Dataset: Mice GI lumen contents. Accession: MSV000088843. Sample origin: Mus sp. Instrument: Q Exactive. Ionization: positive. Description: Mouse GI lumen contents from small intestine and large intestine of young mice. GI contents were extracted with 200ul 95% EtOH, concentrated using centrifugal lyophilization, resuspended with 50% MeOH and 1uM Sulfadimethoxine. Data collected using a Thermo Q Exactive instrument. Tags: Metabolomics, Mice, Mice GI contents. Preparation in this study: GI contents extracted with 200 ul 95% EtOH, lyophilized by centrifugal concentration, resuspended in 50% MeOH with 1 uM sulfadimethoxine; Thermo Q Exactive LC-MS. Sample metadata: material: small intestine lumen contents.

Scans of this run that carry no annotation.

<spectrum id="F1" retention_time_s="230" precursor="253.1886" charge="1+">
<peaks>
<p mz="55.947" intensity="5"/>
<p mz="61.890" intensity="5"/>
<p mz="74.883" intensity="6"/>
<p mz="115.057" intensity="6"/>
<p mz="123.041" intensity="8"/>
<p mz="123.081" intensity="8"/>
<p mz="125.930" intensity="5"/>
<p mz="126.128" intensity="8"/>
<p mz="128.953" intensity="6"/>
<p mz="135.117" intensity="6"/>
<p mz="140.143" intensity="13"/>
<p mz="141.091" intensity="10"/>
<p mz="169.133" intensity="7"/>
<p mz="183.149" intensity="11"/>
<p mz="253.188" intensity="100"/>
</peaks>
</spectrum>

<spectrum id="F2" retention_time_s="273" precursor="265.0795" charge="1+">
<peaks>
<p mz="91.891" intensity="5"/>
<p mz="108.057" intensity="3"/>
<p mz="128.954" intensity="22"/>
<p mz="228.032" intensity="3"/>
<p mz="265.079" intensity="100"/>
</peaks>
</spectrum>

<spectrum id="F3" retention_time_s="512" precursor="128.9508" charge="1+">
<peaks>
<p mz="77.001" intensity="4"/>
<p mz="77.999" intensity="55"/>
<p mz="86.006" intensity="7"/>
<p mz="87.004" intensity="100"/>
<p mz="88.953" intensity="3"/>
<p mz="96.009" intensity="3"/>
<p mz="111.968" intensity="5"/>
<p mz="112.967" intensity="2"/>
<p mz="113.964" intensity="67"/>
</peaks>
</spectrum>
